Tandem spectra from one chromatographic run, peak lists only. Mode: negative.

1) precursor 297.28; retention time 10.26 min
m/z | I(rel)
296.27 | 11
297.28 | 100

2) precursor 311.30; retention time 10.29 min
m/z | I(rel)
310.28 | 3
311.17 | 2
311.25 | 1
311.30 | 100
311.73 | 1

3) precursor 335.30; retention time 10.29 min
m/z | I(rel)
214.92 | 12
335.30 | 100

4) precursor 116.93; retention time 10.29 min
m/z | I(rel)
100.93 | 42
116.93 | 100

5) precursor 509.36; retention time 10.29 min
m/z | I(rel)
126.91 | 100

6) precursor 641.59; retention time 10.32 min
m/z | I(rel)
161.10 | 2
283.27 | 4
309.28 | 3
311.30 | 100
311.41 | 2
312.30 | 25
313.30 | 2
641.57 | 4

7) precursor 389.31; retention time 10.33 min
m/z | I(rel)
227.20 | 30
311.23 | 39
329.29 | 100

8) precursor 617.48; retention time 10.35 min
m/z | I(rel)
222.08 | 11
229.77 | 10
283.26 | 46
284.27 | 19
285.27 | 15
311.29 | 18
363.18 | 57
364.18 | 41
531.38 | 74
532.37 | 54
601.45 | 100
602.46 | 56
603.45 | 16
617.48 | 45

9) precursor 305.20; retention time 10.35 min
m/z | I(rel)
219.09 | 92
289.17 | 49
305.20 | 100

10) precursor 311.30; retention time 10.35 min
m/z | I(rel)
161.40 | 4
311.30 | 100
311.32 | 4

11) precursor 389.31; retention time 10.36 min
m/z | I(rel)
329.29 | 100

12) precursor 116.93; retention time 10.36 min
m/z | I(rel)
100.92 | 67
116.93 | 100

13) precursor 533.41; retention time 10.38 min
m/z | I(rel)
126.91 | 3
387.27 | 2
464.09 | 2
471.89 | 2
473.39 | 100
474.39 | 34
475.35 | 2
475.39 | 11
533.35 | 8
533.40 | 3

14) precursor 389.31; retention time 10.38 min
m/z | I(rel)
143.11 | 73
329.29 | 100

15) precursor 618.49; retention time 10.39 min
m/z | I(rel)
284.27 | 12
363.19 | 100
364.19 | 32
365.18 | 11
531.37 | 98
532.37 | 45
533.38 | 15
601.45 | 75
602.46 | 33
603.46 | 21
618.49 | 20

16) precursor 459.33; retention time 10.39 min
m/z | I(rel)
459.33 | 100

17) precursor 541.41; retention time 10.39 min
m/z | I(rel)
158.42 | 22
183.10 | 100
201.12 | 48
255.24 | 31
275.15 | 67
276.14 | 27
276.15 | 22
283.26 | 75
443.36 | 27
480.31 | 26

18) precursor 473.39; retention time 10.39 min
m/z | I(rel)
457.35 | 13
473.39 | 100
473.42 | 11

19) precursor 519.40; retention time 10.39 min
m/z | I(rel)
384.23 | 5
387.28 | 5
459.33 | 11
460.33 | 7
473.39 | 100
474.39 | 35
475.39 | 4
519.39 | 6

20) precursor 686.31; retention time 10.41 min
m/z | I(rel)
100.94 | 14
134.89 | 15
312.29 | 14
312.30 | 21
496.27 | 12
641.53 | 11
641.58 | 100
642.58 | 47

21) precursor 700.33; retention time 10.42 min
m/z | I(rel)
312.21 | 4
312.29 | 16
313.29 | 4
369.30 | 11
456.27 | 9
476.28 | 9
516.29 | 7
517.30 | 4
560.28 | 4
641.57 | 100
642.58 | 19

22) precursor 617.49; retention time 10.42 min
m/z | I(rel)
283.27 | 16
284.27 | 13
363.19 | 100
364.19 | 20
365.18 | 12
531.38 | 87
532.37 | 35
533.38 | 9
601.45 | 87
602.46 | 30
603.45 | 13
617.48 | 36

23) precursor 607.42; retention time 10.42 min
m/z | I(rel)
159.07 | 100

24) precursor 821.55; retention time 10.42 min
m/z | I(rel)
126.91 | 32
430.31 | 22
821.49 | 18
821.54 | 100

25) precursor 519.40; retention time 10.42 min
m/z | I(rel)
459.32 | 9
473.38 | 100
474.39 | 39
475.38 | 8
517.41 | 6
519.38 | 16

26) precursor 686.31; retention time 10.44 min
m/z | I(rel)
255.23 | 17
312.29 | 25
312.29 | 24
313.30 | 14
641.58 | 100
642.58 | 44
684.50 | 15

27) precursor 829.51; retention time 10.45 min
m/z | I(rel)
247.17 | 1
249.19 | 71
250.19 | 14
253.09 | 3
275.20 | 1
283.21 | 1
301.22 | 100
302.22 | 16
303.23 | 2
485.28 | 4
486.28 | 2
517.18 | 1
537.31 | 15
538.31 | 3
539.31 | 2
769.48 | 2
770.50 | 3
785.67 | 4

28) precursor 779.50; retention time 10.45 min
m/z | I(rel)
126.90 | 2
151.30 | 2
235.08 | 10
249.06 | 2
249.19 | 100
250.19 | 10
251.20 | 99
252.21 | 21
253.09 | 6
305.20 | 2
473.39 | 3
474.39 | 2
485.27 | 5
486.28 | 3
487.29 | 20
488.29 | 11
719.47 | 6
720.47 | 3

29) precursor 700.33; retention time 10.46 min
m/z | I(rel)
126.90 | 5
312.29 | 46
313.29 | 15
369.30 | 10
369.36 | 5
370.30 | 11
456.27 | 10
476.28 | 5
496.28 | 7
516.29 | 7
641.57 | 100
642.58 | 37

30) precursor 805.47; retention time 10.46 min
m/z | I(rel)
116.93 | 36
126.90 | 50
247.17 | 36
315.20 | 51
805.47 | 100

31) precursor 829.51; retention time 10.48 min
m/z | I(rel)
136.88 | 1
247.17 | 1
249.19 | 72
250.19 | 15
253.09 | 7
301.19 | 2
301.22 | 100
301.24 | 1
302.22 | 25
303.22 | 2
485.28 | 5
486.28 | 2
537.31 | 15
538.31 | 4
769.48 | 4
770.49 | 3
785.67 | 3
829.52 | 1

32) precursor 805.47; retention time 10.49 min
m/z | I(rel)
116.93 | 32
250.19 | 24
255.23 | 23
805.48 | 100

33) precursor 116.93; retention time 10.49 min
m/z | I(rel)
100.93 | 38
116.93 | 100

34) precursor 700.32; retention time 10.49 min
m/z | I(rel)
312.29 | 22
369.30 | 16
403.12 | 4
476.27 | 14
496.28 | 5
516.28 | 12
641.52 | 4
641.57 | 100
642.58 | 29
700.43 | 5

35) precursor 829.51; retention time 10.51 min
m/z | I(rel)
168.14 | 2
214.35 | 2
247.17 | 3
249.19 | 80
250.19 | 13
253.09 | 7
283.21 | 3
301.20 | 3
301.22 | 100
302.22 | 25
485.28 | 5
486.28 | 3
537.31 | 9
538.31 | 6
769.49 | 6
770.49 | 2
785.67 | 10
829.50 | 2

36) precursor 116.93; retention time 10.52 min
m/z | I(rel)
100.93 | 14
116.93 | 100

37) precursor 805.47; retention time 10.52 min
m/z | I(rel)
111.04 | 30
126.91 | 100
161.10 | 86
249.19 | 30
253.10 | 33
329.29 | 70
805.46 | 82

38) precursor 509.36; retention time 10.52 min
m/z | I(rel)
433.27 | 100
509.27 | 73

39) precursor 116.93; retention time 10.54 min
m/z | I(rel)
100.93 | 40
116.93 | 100

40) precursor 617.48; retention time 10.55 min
m/z | I(rel)
269.25 | 11
283.26 | 38
284.27 | 21
363.19 | 90
364.19 | 18
365.19 | 11
366.28 | 9
381.20 | 8
531.37 | 100
532.37 | 37
533.38 | 8
601.45 | 88
602.45 | 55
603.45 | 9
617.46 | 7
617.48 | 40

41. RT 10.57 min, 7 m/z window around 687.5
m/z | I(rel)
126.91 | 8
134.90 | 4
391.02 | 4
540.27 | 4
641.57 | 46
642.58 | 22
643.58 | 13
686.31 | 7
687.49 | 84
687.58 | 100
687.61 | 7
688.49 | 23
688.58 | 57
689.39 | 5
689.50 | 15
689.58 | 25
690.49 | 5
690.58 | 7

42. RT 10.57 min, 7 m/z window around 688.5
m/z | I(rel)
126.91 | 4
284.25 | 4
312.29 | 5
609.35 | 4
641.57 | 52
642.57 | 20
643.58 | 15
644.58 | 4
686.30 | 8
687.49 | 100
687.58 | 95
688.49 | 44
688.58 | 68
689.49 | 13
689.58 | 28
690.58 | 7
1194.55 | 4
1217.61 | 4

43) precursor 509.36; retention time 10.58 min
m/z | I(rel)
425.34 | 83
509.27 | 100

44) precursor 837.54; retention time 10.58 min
m/z | I(rel)
126.90 | 43
179.06 | 13
219.14 | 17
253.09 | 13
255.23 | 52
256.24 | 38
299.20 | 29
299.20 | 23
317.21 | 100
318.22 | 20
491.32 | 12
533.35 | 17
535.29 | 26
773.53 | 15
791.52 | 55
792.52 | 16
837.55 | 14

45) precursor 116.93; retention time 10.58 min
m/z | I(rel)
100.93 | 65
116.93 | 100

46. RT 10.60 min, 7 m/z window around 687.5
m/z | I(rel)
126.91 | 5
255.23 | 4
312.28 | 4
641.41 | 3
641.58 | 32
642.58 | 28
643.57 | 7
643.59 | 4
686.32 | 3
687.49 | 30
687.54 | 6
687.58 | 100
688.48 | 14
688.58 | 46
689.48 | 4
689.59 | 20
690.58 | 6
1172.80 | 3

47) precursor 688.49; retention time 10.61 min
m/z | I(rel)
134.90 | 15
255.23 | 22
641.57 | 100
642.58 | 71
688.49 | 41

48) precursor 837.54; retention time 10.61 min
m/z | I(rel)
116.93 | 8
126.90 | 7
235.08 | 8
255.23 | 32
256.24 | 7
279.23 | 7
281.19 | 9
299.20 | 30
300.21 | 9
317.21 | 100
318.22 | 11
491.32 | 33
514.84 | 7
535.29 | 17
553.31 | 11
791.52 | 9
791.54 | 14
792.53 | 16

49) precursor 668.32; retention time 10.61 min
m/z | I(rel)
116.93 | 58
220.14 | 57
533.32 | 57
533.35 | 100

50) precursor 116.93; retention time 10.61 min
m/z | I(rel)
100.93 | 57
116.93 | 100

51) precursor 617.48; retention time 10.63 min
m/z | I(rel)
126.91 | 7
141.02 | 10
283.26 | 31
284.27 | 14
285.27 | 9
363.19 | 100
364.19 | 35
365.19 | 12
531.37 | 94
532.37 | 44
601.45 | 99
602.45 | 57
603.45 | 12
603.47 | 7
617.48 | 30

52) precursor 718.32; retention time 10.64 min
m/z | I(rel)
126.90 | 22
312.29 | 100
313.29 | 36

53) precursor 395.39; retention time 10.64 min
m/z | I(rel)
212.00 | 31
395.39 | 100

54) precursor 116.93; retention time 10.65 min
m/z | I(rel)
100.93 | 44
116.93 | 100

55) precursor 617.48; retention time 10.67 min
m/z | I(rel)
255.23 | 7
283.27 | 13
284.27 | 16
285.27 | 16
309.28 | 7
363.18 | 91
364.14 | 8
364.19 | 25
365.18 | 9
381.19 | 9
531.37 | 100
532.38 | 27
533.37 | 13
601.45 | 57
602.45 | 46
603.45 | 16
617.48 | 36

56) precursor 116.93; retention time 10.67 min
m/z | I(rel)
100.93 | 49
116.93 | 100
117.04 | 10

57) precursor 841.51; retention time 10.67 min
m/z | I(rel)
126.90 | 49
275.20 | 100
301.22 | 99
302.22 | 31
365.29 | 50
366.29 | 19
473.38 | 18
475.37 | 12
480.99 | 18
527.78 | 13
537.31 | 20
545.90 | 14
823.56 | 12
841.51 | 25

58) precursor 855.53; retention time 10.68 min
m/z | I(rel)
116.93 | 7
126.91 | 15
235.08 | 9
253.09 | 6
255.23 | 9
275.20 | 69
276.21 | 15
283.20 | 5
301.22 | 100
302.22 | 25
319.21 | 4
537.30 | 10
539.33 | 4
795.51 | 7
831.65 | 5

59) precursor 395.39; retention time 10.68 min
m/z | I(rel)
395.35 | 27
395.39 | 100

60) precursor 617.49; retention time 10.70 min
m/z | I(rel)
283.26 | 15
284.27 | 9
363.18 | 95
364.18 | 19
365.18 | 5
381.19 | 6
531.37 | 89
532.37 | 32
533.37 | 11
578.21 | 7
600.39 | 6
601.45 | 100
602.45 | 37
603.46 | 12
617.48 | 40

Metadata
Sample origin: Asparagopsis taxiformis
Acquired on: Bruker timsTOF
Material: gametophyte thalli
Time: Winter
Sampling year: 2021
Run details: fractiontype: H'; month: 12
Study: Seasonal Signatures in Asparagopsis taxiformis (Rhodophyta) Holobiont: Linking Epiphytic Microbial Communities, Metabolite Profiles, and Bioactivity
